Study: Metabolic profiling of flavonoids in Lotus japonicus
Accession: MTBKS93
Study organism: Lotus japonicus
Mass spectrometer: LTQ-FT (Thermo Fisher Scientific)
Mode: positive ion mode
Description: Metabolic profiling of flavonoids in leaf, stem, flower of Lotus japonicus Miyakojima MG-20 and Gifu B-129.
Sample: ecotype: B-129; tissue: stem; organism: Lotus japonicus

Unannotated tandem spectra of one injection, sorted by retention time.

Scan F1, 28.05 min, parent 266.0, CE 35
m/z          Relative
249.1        100

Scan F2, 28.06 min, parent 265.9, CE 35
m/z          Relative
249.0        100

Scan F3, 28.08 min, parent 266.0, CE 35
m/z          Relative
249.1        100

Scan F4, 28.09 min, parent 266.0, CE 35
m/z          Relative
249.1        100

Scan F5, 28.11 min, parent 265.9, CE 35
m/z          Relative
249.0        100

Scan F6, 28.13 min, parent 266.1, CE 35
m/z          Relative
249.1        100

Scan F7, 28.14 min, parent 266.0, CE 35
m/z          Relative
249.1        100

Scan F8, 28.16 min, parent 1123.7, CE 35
m/z          Relative
1107.6       5
1106.6       16
1105.6       23
1095.5       3
1067.7       17
1066.6       57
1065.6       100
1037.6       4
995.6        6
994.6        8
863.4        2

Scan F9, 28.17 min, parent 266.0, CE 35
m/z          Relative
249.0        100

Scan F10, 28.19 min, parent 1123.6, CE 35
m/z          Relative
1107.7       4
1106.6       16
1105.6       23
1096.6       3
1095.5       3
1067.6       19
1066.6       59
1065.6       100
1038.7       3
1037.7       5
995.5        4
994.6        6
863.4        2

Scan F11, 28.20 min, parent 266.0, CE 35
m/z          Relative
249.1        100

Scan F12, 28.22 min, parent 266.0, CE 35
m/z          Relative
249.1        100

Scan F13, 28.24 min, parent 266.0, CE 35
m/z          Relative
249.1        100

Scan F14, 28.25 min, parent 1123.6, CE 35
m/z          Relative
1107.6       4
1106.7       15
1105.6       25
1096.7       3
1095.8       3
1067.6       21
1066.6       58
1065.6       100
1038.6       2
1037.6       4
995.6        4
994.6        6
863.5        2

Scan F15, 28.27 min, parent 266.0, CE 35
m/z          Relative
249.0        100

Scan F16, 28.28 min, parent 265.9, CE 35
m/z          Relative
249.1        100

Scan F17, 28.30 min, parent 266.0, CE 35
m/z          Relative
249.1        100

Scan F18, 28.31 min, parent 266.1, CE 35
m/z          Relative
249.0        100

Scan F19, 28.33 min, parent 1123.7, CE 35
m/z          Relative
1107.8       4
1106.7       11
1105.6       21
1095.7       3
1067.8       15
1066.6       61
1065.6       100
1037.6       2
996.8        2
995.7        4
994.6        8

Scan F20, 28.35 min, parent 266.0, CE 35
m/z          Relative
249.2        100

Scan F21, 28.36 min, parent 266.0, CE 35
m/z          Relative
249.1        100

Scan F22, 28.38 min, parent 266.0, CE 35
m/z          Relative
249.1        100

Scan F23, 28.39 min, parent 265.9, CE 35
m/z          Relative
249.1        100

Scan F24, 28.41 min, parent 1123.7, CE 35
m/z          Relative
1107.8       5
1106.7       14
1105.7       23
1095.7       4
1067.8       18
1066.7       63
1065.6       100
1038.7       2
1037.7       3
995.6        4
994.5        8
863.5        2

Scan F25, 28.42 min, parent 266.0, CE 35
m/z          Relative
249.2        100

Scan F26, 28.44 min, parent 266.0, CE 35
m/z          Relative
249.0        100

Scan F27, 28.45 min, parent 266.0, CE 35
m/z          Relative
249.1        100

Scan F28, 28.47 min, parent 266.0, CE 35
m/z          Relative
249.0        100

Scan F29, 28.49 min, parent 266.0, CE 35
m/z          Relative
249.1        100

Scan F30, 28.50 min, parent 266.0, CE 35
m/z          Relative
249.0        100

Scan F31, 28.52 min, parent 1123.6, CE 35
m/z          Relative
1107.7       4
1106.7       16
1105.7       22
1095.9       2
1067.6       16
1066.6       60
1065.6       100
1061.7       2
1038.6       2
1037.6       3
995.6        5
994.6        7
863.5        2

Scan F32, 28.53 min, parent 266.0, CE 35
m/z          Relative
249.1        100

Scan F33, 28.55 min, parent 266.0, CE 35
m/z          Relative
249.0        100

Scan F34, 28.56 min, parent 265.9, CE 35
m/z          Relative
249.1        100

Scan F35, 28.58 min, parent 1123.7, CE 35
m/z          Relative
1107.8       5
1106.7       15
1105.6       25
1096.6       2
1095.6       3
1067.6       20
1066.6       52
1065.7       100
1038.6       2
1037.6       3
995.6        4
994.6        6
863.5        2

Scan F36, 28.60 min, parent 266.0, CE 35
m/z          Relative
249.0        100

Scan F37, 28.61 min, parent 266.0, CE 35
m/z          Relative
249.1        100

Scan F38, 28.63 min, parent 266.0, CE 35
m/z          Relative
249.0        100

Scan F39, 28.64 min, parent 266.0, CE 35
m/z          Relative
249.1        100

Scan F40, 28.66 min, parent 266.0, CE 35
m/z          Relative
249.0        100

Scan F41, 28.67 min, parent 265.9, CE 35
m/z          Relative
249.0        100

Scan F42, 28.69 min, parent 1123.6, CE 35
m/z          Relative
1107.7       5
1106.7       16
1105.6       25
1096.6       2
1095.6       4
1067.6       20
1066.6       57
1065.6       100
1038.6       3
1037.7       4
995.6        5
994.5        6
863.5        3

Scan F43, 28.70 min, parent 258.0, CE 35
m/z          Relative
242.0        9
240.9        100
223.0        10
195.0        5

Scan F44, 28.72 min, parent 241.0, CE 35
m/z          Relative
223.0        100
205.1        12
194.9        47

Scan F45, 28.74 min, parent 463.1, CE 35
m/z          Relative
302.1        17
301.1        100

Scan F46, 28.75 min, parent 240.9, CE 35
m/z          Relative
223.0        100
205.1        12
195.0        46

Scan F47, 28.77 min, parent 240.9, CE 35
m/z          Relative
223.0        100
205.1        13
195.1        49

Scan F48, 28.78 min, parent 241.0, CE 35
m/z          Relative
223.0        100
205.1        12
195.1        48

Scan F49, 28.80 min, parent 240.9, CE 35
m/z          Relative
223.0        100
205.1        12
195.0        46

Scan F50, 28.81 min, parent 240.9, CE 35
m/z          Relative
223.0        100
205.1        13
195.0        45

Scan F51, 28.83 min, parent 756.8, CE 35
m/z          Relative
611.0        3
595.0        17
594.4        2
449.1        4
433.0        100
287.1        83
